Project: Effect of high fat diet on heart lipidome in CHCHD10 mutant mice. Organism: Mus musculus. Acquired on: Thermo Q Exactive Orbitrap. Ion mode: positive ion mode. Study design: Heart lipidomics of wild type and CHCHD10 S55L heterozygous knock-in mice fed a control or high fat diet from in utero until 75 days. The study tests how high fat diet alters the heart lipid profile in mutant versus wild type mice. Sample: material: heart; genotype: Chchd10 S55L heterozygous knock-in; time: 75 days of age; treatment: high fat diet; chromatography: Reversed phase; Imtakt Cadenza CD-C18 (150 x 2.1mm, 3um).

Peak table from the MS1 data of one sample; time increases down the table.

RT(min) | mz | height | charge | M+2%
22.93 | 848.7687 | 2.3e5 | - | -
22.93 | 589.5190 | 2.1e5 | - | -
22.93 | 988.8910 | 2.1e5 | - | -
22.93 | 552.5065 | 2.0e5 | - | -
22.93 | 468.3891 | 1.9e5 | - | -
22.93 | 961.8628 | 1.9e5 | - | -
22.95 | 758.5679 | 6.2e5 | - | -
22.95 | 806.7220 | 5.8e5 | - | -
22.95 | 820.7372 | 5.3e5 | - | -
22.95 | 737.0569 | 4.9e5 | - | -
22.95 | 1004.8043 | 4.7e5 | 1 | -
22.95 | 622.6494 | 4.1e5 | - | -
22.95 | 970.8416 | 3.2e5 | - | -
22.95 | 945.8278 | 3.0e5 | - | -
22.95 | 730.6696 | 2.8e5 | - | -
22.95 | 839.7511 | 2.8e5 | - | -
22.95 | 735.0621 | 2.5e5 | - | -
22.95 | 768.7059 | 2.4e5 | - | -
22.95 | 984.8601 | 2.4e5 | - | -
22.95 | 963.8783 | 2.3e5 | - | -
22.97 | 810.7177 | 1.1e6 | 1 | -
22.97 | 838.6927 | 8.4e5 | 1 | -
22.97 | 780.7067 | 7.8e5 | 1 | -
22.97 | 857.7574 | 7.6e5 | 1 | -
22.97 | 794.7218 | 7.0e5 | - | -
22.97 | 687.6258 | 6.3e5 | 1 | -
22.97 | 972.8574 | 5.3e5 | 1 | -
22.97 | 832.7393 | 4.5e5 | - | -
22.97 | 959.8447 | 4.3e5 | - | -
22.97 | 826.7130 | 4.0e5 | - | -
22.97 | 958.8447 | 3.8e5 | - | -
22.97 | 774.6603 | 3.8e5 | 1 | -
22.97 | 752.6755 | 3.8e5 | - | -
22.97 | 766.6919 | 3.7e5 | - | -
22.97 | 1188.7524 | 3.4e5 | - | -
22.97 | 704.6549 | 3.2e5 | - | -
22.97 | 411.3465 | 3.1e5 | - | -
22.97 | 910.7993 | 2.6e5 | - | -
22.97 | 1030.8174 | 2.6e5 | 1 | -
22.97 | 584.5611 | 2.4e5 | - | -
22.97 | 972.7698 | 2.4e5 | 1 | -
22.99 | 684.6129 | 4.6e6 | 1 | 15
22.99 | 866.7777 | 1.6e6 | 1 | 21
22.99 | 1042.8195 | 1.1e6 | 1 | -
22.99 | 722.6640 | 9.2e5 | 1 | -
22.99 | 858.7168 | 5.7e5 | - | -
22.99 | 551.5037 | 4.7e5 | - | -
22.99 | 998.8738 | 4.3e5 | - | -
22.99 | 636.7016 | 3.8e5 | - | -
22.99 | 676.9999 | 3.0e5 | - | -
22.99 | 784.7007 | 2.4e5 | - | -
22.99 | 900.8006 | 1.9e5 | - | -
23.01 | 892.7946 | 4.0e6 | 1 | -
23.01 | 918.8097 | 3.5e6 | 1 | -
23.01 | 809.4902 | 2.4e6 | 1 | -
23.01 | 871.7358 | 1.5e6 | - | -
23.01 | 832.7008 | 1.1e6 | 1 | -
23.01 | 883.7733 | 9.0e5 | 1 | -
23.01 | 784.5846 | 4.4e5 | - | -
23.03 | 575.5030 | 3.6e6 | 1 | -
23.03 | 836.7316 | 2.2e6 | 1 | -
23.03 | 696.6500 | 1.5e6 | 1 | -
23.03 | 355.3352 | 6.2e5 | - | -
23.05 | 777.6172 | 3.9e6 | 1 | 21
23.05 | 373.2368 | 2.7e6 | 1 | -
23.05 | 507.3464 | 2.7e6 | 1 | -
23.05 | 838.6680 | 2.6e6 | - | -
23.05 | 727.5660 | 2.4e6 | 1 | -
23.05 | 914.7796 | 2.3e6 | 1 | -
23.05 | 617.4557 | 2.1e6 | 1 | -
23.05 | 796.7078 | 1.8e6 | - | -
23.05 | 549.3935 | 1.8e6 | 1 | -
23.05 | 409.3825 | 1.7e6 | - | -
23.05 | 589.4250 | 1.7e6 | - | -
23.05 | 381.2419 | 1.3e6 | - | -
23.05 | 643.4720 | 1.1e6 | - | -
23.05 | 731.5755 | 8.6e5 | - | -
23.05 | 339.3043 | 8.4e5 | - | -
23.05 | 359.2212 | 4.8e5 | - | -
23.05 | 435.3980 | 3.8e5 | - | -
23.07 | 455.3150 | 4.5e6 | 1 | -
23.07 | 763.6022 | 3.7e6 | 1 | 29
23.07 | 888.7643 | 3.4e6 | 1 | -
23.07 | 739.5657 | 3.3e6 | 1 | -
23.07 | 1142.3661 | 3.2e6 | 1 | 93
23.07 | 685.5189 | 2.6e6 | 1 | -
23.07 | 331.1898 | 2.5e6 | 1 | -
23.07 | 327.3041 | 2.2e6 | 1 | -
23.07 | 477.4452 | 2.0e6 | - | -
23.07 | 481.3308 | 1.9e6 | - | -
23.07 | 631.4715 | 1.8e6 | 1 | -
23.07 | 545.5078 | 1.7e6 | 1 | -
23.07 | 439.2838 | 1.6e6 | 1 | -
23.07 | 796.5690 | 1.5e6 | - | -
23.07 | 395.3668 | 1.5e6 | - | -
23.07 | 463.4291 | 1.4e6 | - | -
23.07 | 341.3198 | 1.3e6 | - | -
23.07 | 823.6582 | 1.3e6 | - | -
23.07 | 781.6111 | 1.2e6 | 1 | -
23.07 | 465.4449 | 1.2e6 | - | -
23.07 | 657.4873 | 1.2e6 | 1 | -
23.07 | 285.2573 | 1.2e6 | - | -
23.07 | 263.1274 | 1.1e6 | - | -
23.07 | 313.2886 | 1.1e6 | - | -
23.07 | 381.3514 | 1.0e6 | - | -
23.07 | 413.2679 | 9.0e5 | - | -
23.07 | 796.5327 | 8.8e5 | - | -
23.07 | 687.5324 | 8.8e5 | - | -
23.07 | 796.7303 | 7.1e5 | - | -
23.07 | 273.2572 | 4.9e5 | - | -
23.07 | 353.3201 | 4.6e5 | - | -
23.07 | 333.2056 | 4.5e5 | - | -
23.07 | 271.2417 | 4.1e5 | - | -
23.07 | 449.3041 | 4.0e5 | - | -
23.07 | 537.3919 | 3.9e5 | - | -
23.07 | 355.2262 | 3.9e5 | - | -
23.07 | 299.2730 | 3.7e5 | - | -
23.07 | 407.3666 | 3.7e5 | - | -
23.07 | 315.3044 | 2.9e5 | - | -
23.09 | 699.5348 | 3.5e6 | 1 | -
23.09 | 599.5532 | 3.1e6 | 1 | -
23.09 | 833.5834 | 3.0e6 | 1 | -
23.09 | 575.4089 | 2.5e6 | 1 | -
23.09 | 495.3464 | 1.8e6 | - | -
23.09 | 886.7462 | 1.6e6 | - | -
23.09 | 521.3619 | 1.6e6 | - | -
23.09 | 319.1901 | 1.6e6 | - | -
23.09 | 563.4093 | 1.6e6 | - | -
23.09 | 387.2523 | 1.6e6 | 1 | -
23.09 | 585.5390 | 1.3e6 | 1 | -
23.09 | 611.5546 | 1.3e6 | - | -
23.09 | 824.6618 | 1.2e6 | - | -
23.09 | 427.2839 | 1.1e6 | - | -
23.09 | 453.2995 | 1.0e6 | - | -
23.09 | 725.5491 | 1.0e6 | - | -
23.09 | 637.6121 | 8.9e5 | 1 | -
23.09 | 740.7125 | 8.5e5 | - | -
23.09 | 367.3356 | 8.0e5 | - | -
23.09 | 950.7333 | 7.7e5 | - | -
23.09 | 345.2058 | 4.3e5 | - | -
23.09 | 469.3314 | 4.0e5 | - | -
23.09 | 251.1275 | 3.7e5 | - | -
23.09 | 449.4134 | 3.2e5 | - | -
23.09 | 543.4922 | 2.7e5 | - | -
23.11 | 862.7474 | 3.7e6 | 1 | -
23.11 | 865.7092 | 1.6e6 | - | -
23.11 | 1018.8190 | 1.1e6 | 1 | -
23.11 | 710.7015 | 9.0e5 | - | -
23.11 | 660.6649 | 7.5e5 | - | -
23.11 | 259.2417 | 6.6e5 | - | -
23.13 | 938.7791 | 7.7e5 | 1 | -
23.13 | 636.6645 | 5.3e5 | - | -
23.13 | 618.5133 | 4.9e5 | - | -
23.13 | 617.5130 | 2.9e5 | - | -
23.15 | 532.4110 | 1.0e6 | - | -
23.15 | 936.8178 | 6.6e5 | - | -
23.15 | 811.7198 | 4.1e5 | - | -
23.15 | 642.6025 | 4.0e5 | - | -
23.15 | 619.6011 | 3.9e5 | - | -
23.17 | 1056.8337 | 3.4e6 | 1 | 30
23.17 | 724.6440 | 1.6e6 | 1 | -
23.17 | 750.6598 | 1.1e6 | 1 | -
23.17 | 789.6212 | 7.8e5 | - | -
23.17 | 732.7220 | 5.6e5 | - | -
23.17 | 873.7524 | 5.1e5 | - | -
23.17 | 663.6273 | 4.8e5 | 1 | -
23.17 | 1017.7714 | 4.2e5 | - | -
23.17 | 682.5975 | 4.0e5 | - | -
23.17 | 662.5711 | 3.6e5 | - | -
23.17 | 676.9990 | 3.3e5 | - | -
23.17 | 709.6157 | 2.9e5 | - | -
23.19 | 814.6909 | 4.5e6 | 1 | -
23.19 | 648.7373 | 2.6e6 | 1 | 18
23.19 | 864.7058 | 2.3e6 | - | -
23.19 | 890.7227 | 2.2e6 | 1 | -
23.19 | 838.6934 | 1.3e6 | - | -
23.19 | 787.6035 | 8.0e5 | - | -
23.19 | 974.8720 | 7.9e5 | - | -
23.19 | 706.6693 | 7.5e5 | 1 | -
23.19 | 967.7558 | 7.4e5 | - | -
23.19 | 960.8578 | 7.1e5 | - | -
23.19 | 383.3304 | 6.9e5 | - | -
23.19 | 940.7381 | 6.9e5 | 1 | -
23.19 | 689.6436 | 6.3e5 | 1 | -
23.19 | 632.6337 | 5.7e5 | - | -
23.19 | 900.7692 | 5.2e5 | - | -
23.19 | 994.3285 | 5.2e5 | 2 | -
23.19 | 768.5530 | 4.6e5 | - | -
23.19 | 986.8726 | 4.0e5 | - | -
23.19 | 868.7925 | 3.8e5 | - | -
23.19 | 941.7962 | 3.8e5 | - | -
23.19 | 862.8927 | 3.3e5 | - | -
23.19 | 878.7799 | 3.2e5 | - | -
23.19 | 550.6282 | 3.0e5 | - | -
23.19 | 964.7928 | 2.8e5 | - | -
23.19 | 640.5868 | 2.8e5 | - | -
23.19 | 1070.3478 | 2.5e5 | - | -
23.21 | 841.7107 | 4.5e6 | - | -
23.21 | 629.5462 | 3.4e6 | 1 | -
23.21 | 920.8252 | 2.7e6 | 1 | -
